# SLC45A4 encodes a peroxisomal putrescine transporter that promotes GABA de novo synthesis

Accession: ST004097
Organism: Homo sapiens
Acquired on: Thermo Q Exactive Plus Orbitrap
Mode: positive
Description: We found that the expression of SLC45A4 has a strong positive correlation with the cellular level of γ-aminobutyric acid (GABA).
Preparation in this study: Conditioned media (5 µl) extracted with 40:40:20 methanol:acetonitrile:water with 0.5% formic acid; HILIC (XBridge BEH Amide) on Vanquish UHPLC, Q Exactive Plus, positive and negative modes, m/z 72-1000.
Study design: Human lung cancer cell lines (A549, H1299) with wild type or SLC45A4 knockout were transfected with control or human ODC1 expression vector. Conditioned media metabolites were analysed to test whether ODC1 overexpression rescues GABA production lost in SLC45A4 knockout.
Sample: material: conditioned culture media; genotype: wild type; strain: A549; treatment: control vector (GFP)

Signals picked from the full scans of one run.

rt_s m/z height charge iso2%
21 242.100 4.1e4 - -
31 393.298 3.9e4 - -
36 201.976 5.1e4 - -
49 554.906 1.7e5 - -
49 571.932 1.2e5 - -
49 537.878 4.3e4 - -
57 177.038 3.9e4 - -
68 338.108 3.9e4 - -
69 571.932 2.2e5 1 -
69 569.937 4.9e4 - -
69 181.159 4.0e4 - -
70 198.185 1.4e5 - -
70 578.906 8.0e4 - -
70 552.910 6.6e4 - -
70 490.345 6.0e4 - -
70 227.164 5.5e4 - -
70 491.292 4.4e4 - -
70 473.317 4.3e4 - -
70 554.176 4.2e4 - -
70 173.133 1.2e5 - -
70 370.259 9.6e4 - -
70 445.375 9.0e4 - -
70 163.148 8.5e4 - -
70 472.327 5.9e4 - -
70 386.327 5.9e4 - -
70 338.342 5.5e4 - -
70 200.165 5.5e4 - -
70 390.337 5.5e4 - -
70 352.321 5.3e4 - -
70 802.553 5.2e4 - -
70 211.169 5.0e4 - -
70 109.102 4.9e4 - -
70 81.071 4.8e4 - -
70 198.149 4.5e4 - -
70 191.143 1.1e5 - -
70 95.086 7.6e4 - -
70 209.178 7.3e4 - -
70 502.317 6.9e4 - -
70 322.274 6.4e4 - -
70 811.051 6.4e4 - -
70 227.212 5.5e4 - -
70 475.297 5.1e4 - -
70 744.510 4.8e4 - -
70 107.086 4.4e4 - -
71 545.351 1.0e5 - -
71 422.348 6.9e4 - -
71 384.347 6.0e4 - -
71 508.319 5.3e4 - -
71 466.410 4.3e4 - -
71 392.288 8.1e4 - -
71 341.316 7.6e4 - -
71 378.321 6.8e4 - -
71 833.065 6.3e4 - -
71 227.201 5.6e4 - -
71 473.370 5.5e4 - -
71 91.055 4.6e4 - -
71 422.384 4.2e4 - -
71 766.524 6.4e4 - -
72 350.290 1.6e5 - -
72 250.119 9.8e4 - -
72 810.550 7.2e4 - -
72 354.337 6.1e4 - -
72 768.538 5.4e4 - -
72 254.211 5.4e4 - -
72 438.343 1.4e5 - -
72 438.379 9.2e4 - -
72 227.128 5.2e4 - -
72 555.908 4.7e4 - -
72 311.219 4.0e4 - -
72 466.374 4.6e4 - -
72 441.332 4.3e4 - -
73 383.279 1.1e5 - -
73 302.196 9.3e4 - -
73 394.353 7.5e4 - -
73 458.347 7.1e4 - -
73 788.536 6.4e4 2 -
73 487.297 6.1e4 - -
73 546.401 5.7e4 - -
73 685.436 4.7e4 - -
73 686.505 4.1e4 - -
73 414.321 3.9e4 - -
73 394.316 1.9e5 1 -
73 405.261 1.5e5 - -
73 482.369 1.2e5 - -
73 449.287 1.2e5 - -
73 446.338 1.2e5 - -
73 361.234 1.1e5 - -
73 407.302 1.0e5 - -
73 570.421 1.0e5 - -
73 526.395 9.6e4 - -
73 702.500 9.5e4 - -
73 614.448 9.1e4 1 -
73 460.270 8.4e4 - -
73 482.405 8.4e4 - -
73 493.312 8.2e4 - -
73 453.168 7.8e4 - -
73 449.349 7.7e4 - -
73 790.553 7.4e4 - -
73 746.526 7.3e4 - -
73 502.374 7.0e4 - -
